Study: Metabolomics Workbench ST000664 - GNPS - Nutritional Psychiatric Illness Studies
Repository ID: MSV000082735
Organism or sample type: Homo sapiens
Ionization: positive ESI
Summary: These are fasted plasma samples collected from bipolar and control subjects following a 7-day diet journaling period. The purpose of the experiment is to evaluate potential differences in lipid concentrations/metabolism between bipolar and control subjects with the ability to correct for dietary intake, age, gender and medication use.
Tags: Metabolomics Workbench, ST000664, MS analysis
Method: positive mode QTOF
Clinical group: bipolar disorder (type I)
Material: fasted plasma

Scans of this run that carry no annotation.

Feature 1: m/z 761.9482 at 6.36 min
86.0977	2
124.9998	4
184.0737	100
185.0766	42
186.0778	30
187.0807	4
759.1328	5

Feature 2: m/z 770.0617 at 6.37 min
184.0736	7
579.5333	15
580.5372	100
581.5405	33
721.4756	2
752.5507	5
753.5531	3
758.5655	14
759.5674	13

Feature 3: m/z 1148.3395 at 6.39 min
184.0732	10
597.4894	4
721.4658	4
721.4897	2
746.5628	4
758.5653	81
759.5691	11
780.5504	100
781.5432	7
781.5735	2
808.5703	5
808.6022	3
1148.3413	23

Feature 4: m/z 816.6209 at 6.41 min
184.0742	16
758.5662	100
816.6161	18

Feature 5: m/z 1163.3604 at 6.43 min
184.0735	8
758.5660	59
759.5711	12
760.5777	3
782.5740	4
783.5720	3
784.5833	100
785.5901	13
808.5806	3
809.5836	2

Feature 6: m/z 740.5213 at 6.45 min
313.2732	11
599.5004	100
740.5177	50

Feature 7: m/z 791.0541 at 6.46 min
124.9998	3
184.0730	100
185.0748	4
502.3264	4
550.3295	4
605.5472	57
606.5515	22
649.5178	24
650.5181	13
789.0661	3
791.0510	25

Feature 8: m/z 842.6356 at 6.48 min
184.0738	13
784.5814	100
842.6346	14

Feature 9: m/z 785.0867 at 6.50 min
86.0982	4
125.0009	10
184.0737	100
184.9635	5
185.0760	13
496.3391	3
782.0678	6
783.0695	5

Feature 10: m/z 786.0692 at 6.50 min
86.0982	3
125.0006	7
184.0738	100
185.0765	30
186.0777	5
783.0679	5

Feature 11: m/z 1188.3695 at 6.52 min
184.0739	8
772.5827	7
773.5851	6
784.5806	100
785.5842	37
786.5883	9
806.5613	28
807.5656	27
808.5793	45
809.5813	5
1188.3572	15

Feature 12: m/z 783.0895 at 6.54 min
125.0002	2
184.0741	100
185.0778	6
758.5697	4
759.5663	2
780.5391	2
781.0515	2
781.5541	4

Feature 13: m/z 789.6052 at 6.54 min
184.0742	34
185.0771	4
186.0792	5
606.4963	3
730.4848	14
731.6021	100
772.5811	6
784.5869	6

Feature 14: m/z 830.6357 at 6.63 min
184.0740	13
647.5029	3
771.4901	3
772.5835	100

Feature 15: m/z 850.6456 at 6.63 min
184.0731	13
792.5885	100
850.6396	15

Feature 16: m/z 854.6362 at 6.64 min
184.0741	13
796.5831	100
854.6350	24

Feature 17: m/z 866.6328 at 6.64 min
184.0732	11
808.5832	100
866.6309	15

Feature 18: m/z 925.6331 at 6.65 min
184.0728	18
731.6017	100
925.6283	22

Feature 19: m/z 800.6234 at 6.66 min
184.0733	20
742.5742	100
800.6116	46

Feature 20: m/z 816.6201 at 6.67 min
184.0738	22
631.5630	5
756.5488	2
757.5105	2
758.5670	100

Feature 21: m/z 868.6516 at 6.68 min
184.0735	11
810.6002	100
868.6514	19

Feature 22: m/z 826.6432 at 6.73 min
184.0733	18
768.5871	100
826.6407	33

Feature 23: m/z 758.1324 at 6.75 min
124.9995	3
184.0733	100
185.0754	6
756.1526	2

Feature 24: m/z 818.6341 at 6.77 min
184.0731	17
760.5822	100

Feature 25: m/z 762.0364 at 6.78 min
86.0981	3
125.0004	6
184.0741	100
185.0768	24
759.1457	5

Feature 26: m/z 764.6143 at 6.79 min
184.0731	94
185.0755	45
186.0766	51
187.0810	12
579.5326	100
762.1573	4

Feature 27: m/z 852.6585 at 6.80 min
184.0735	12
794.6038	100
852.6546	13

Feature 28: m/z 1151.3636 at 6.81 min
184.0751	7
723.4901	6
760.5804	83
761.5892	15
782.5630	100
783.5706	12
1151.3625	27

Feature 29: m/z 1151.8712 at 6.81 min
184.0745	11
599.5185	2
723.4837	6
723.5073	2
724.5015	3
749.5925	3
760.5831	99
761.5842	55
762.5797	3
780.0695	2
782.5665	100
783.5676	57
784.5670	4
784.6130	4
794.5821	2
1151.8560	49

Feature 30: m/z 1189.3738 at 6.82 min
184.0739	13
760.5815	81
761.5818	59
762.5897	13
782.5636	66
783.5723	49
784.5796	27
786.5954	14
798.6065	7
808.5770	8
809.5671	5
810.5810	5
810.6100	4
822.6222	4
834.5944	32
835.5995	30
836.6083	5
856.5820	38
857.5828	44
858.5607	5
858.5881	14
1189.3606	100

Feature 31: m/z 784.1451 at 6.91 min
124.9976	3
184.0730	100
185.0752	4
782.0970	2
782.5396	2

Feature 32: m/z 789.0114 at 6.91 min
86.0971	2
124.9996	6
184.0734	100
185.0762	39
186.0776	16
786.0784	5

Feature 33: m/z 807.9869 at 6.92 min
184.0730	50
185.0762	6
625.5160	6
749.5049	7
786.5989	92
787.6030	100
788.6044	31

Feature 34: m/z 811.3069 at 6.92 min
86.0971	2
124.9993	6
184.0730	100
185.0756	27
524.3697	2
808.9997	11

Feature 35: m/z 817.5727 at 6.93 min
184.0731	5
185.0782	2
502.3289	6
503.3256	1
506.3589	10
526.3291	5
603.5344	2
627.5460	1
628.5307	1
632.5571	1
668.3165	1
675.4362	3
718.5477	2
758.4874	1
758.5331	1
759.5598	2
765.4750	1
786.6108	2
789.4619	1
810.5842	2
811.5989	5
817.5714	100

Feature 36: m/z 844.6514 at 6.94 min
184.0731	13
786.5975	100
844.6481	15

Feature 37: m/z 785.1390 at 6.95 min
125.0009	3
184.0729	100
185.0758	8
761.5878	2
782.5592	3
782.5818	3
783.5748	2

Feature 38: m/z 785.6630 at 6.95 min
124.9995	2
184.0729	100
185.0771	10
784.0856	3

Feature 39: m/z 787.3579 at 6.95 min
86.0974	4
124.9997	10
184.0726	100
184.8502	6
184.9623	6
185.0749	28
524.3678	4
525.3730	4
604.5363	2
785.0792	17

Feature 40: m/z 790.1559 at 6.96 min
124.9994	4
184.0729	100
185.0757	38
186.0773	31
187.0797	5
605.5477	4
786.6015	4
787.5978	9

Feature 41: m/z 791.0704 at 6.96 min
125.0011	5
184.0725	100
185.0759	49
186.0769	53
187.0813	12
605.5449	4
606.5494	8
650.5217	4
786.5870	4
788.0902	5

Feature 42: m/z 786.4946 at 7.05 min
86.0977	3
125.0001	8
184.0736	100
184.9633	6
502.3288	2
524.3691	6
603.5349	2
784.0787	19

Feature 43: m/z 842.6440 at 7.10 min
184.0731	15
659.5406	2
739.4529	11
782.4954	30
783.5233	11
784.5822	100
834.5938	3

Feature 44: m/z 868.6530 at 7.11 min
184.0734	10
810.5992	100
868.6512	22

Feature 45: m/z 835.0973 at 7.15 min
146.9816	11
184.0726	14
491.2440	3
629.5512	19
630.5531	9
651.5281	99
652.5354	48
775.5216	100
776.5226	71
831.9232	3
832.9315	3
835.0975	13

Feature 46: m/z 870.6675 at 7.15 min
184.0734	10
812.6125	100
870.6654	14

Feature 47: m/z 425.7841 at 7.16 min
86.0970	2
162.9444	2
163.0129	4
323.2269	8
345.2100	100
346.2115	3
363.2213	3
425.7889	20

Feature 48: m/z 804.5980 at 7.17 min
184.0732	15
195.0392	2
253.0894	6
746.6045	100

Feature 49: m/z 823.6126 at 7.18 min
184.0736	100
185.0761	12
651.5322	5
764.5300	3
765.6071	11
775.5175	7
812.6108	58
813.6202	7
821.0132	6

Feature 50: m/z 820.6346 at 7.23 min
184.0740	18
762.5979	100
820.6259	51

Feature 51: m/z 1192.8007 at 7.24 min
203.1062	1
259.1687	20
534.5250	2
552.5367	2
762.6031	2
781.6298	1
784.5881	1
794.5991	1
812.6317	1
841.5367	1
897.5643	1
897.5946	1
899.5972	1
951.5151	1
951.5603	1
1007.5895	9
1007.6527	1
1045.6284	1
1063.6439	13
1119.7106	13
1175.7689	7
1192.8019	100

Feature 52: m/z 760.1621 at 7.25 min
125.0000	3
184.0744	100
185.0762	8

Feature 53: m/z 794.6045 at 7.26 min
184.0739	20
526.3277	1
653.5504	21
735.5319	1
792.0499	1
794.5993	100

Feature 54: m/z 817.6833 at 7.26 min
184.0733	25
758.5217	3
759.5566	6
759.6342	100

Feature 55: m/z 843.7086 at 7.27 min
184.0740	19
784.5416	3
785.5722	5
785.6498	100

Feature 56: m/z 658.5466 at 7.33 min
201.1633	2
203.1781	4
267.2168	3
269.2298	8
285.2194	7
287.2381	10
337.2735	77
339.2888	31
341.2999	3
342.3087	4
343.3111	3
356.2874	4
359.2520	4
359.2704	2
361.2714	9
549.4611	3
605.5364	7
623.5027	53
623.5502	13
641.5059	52
641.5761	3
658.5369	100

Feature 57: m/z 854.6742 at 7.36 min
184.0729	13
796.6168	100
854.6709	14

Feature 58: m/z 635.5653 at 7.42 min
335.2579	6
336.2605	6
337.2736	22
338.2773	24
339.2896	7
340.2934	9
600.5066	100
618.5165	50

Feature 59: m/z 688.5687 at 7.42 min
121.0974	2
327.2495	2
338.2739	3
341.3069	8
343.3093	3
369.2935	3
497.4162	2
507.4405	3
537.4456	8
551.4590	5
563.5136	6
565.4680	2
565.4920	3
579.4984	15
593.5104	100
600.4977	4
607.5279	17
609.4822	4
635.6023	6
653.4376	4
653.5702	3
688.5657	52

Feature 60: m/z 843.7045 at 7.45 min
184.0728	22
785.5630	5
785.6482	100

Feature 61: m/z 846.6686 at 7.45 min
184.0732	12
788.6115	100
846.6585	20

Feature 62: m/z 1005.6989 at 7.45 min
184.0726	14
811.6642	100
1005.6928	21

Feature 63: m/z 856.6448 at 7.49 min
184.0737	15
796.6351	6
798.6350	100
856.6456	59
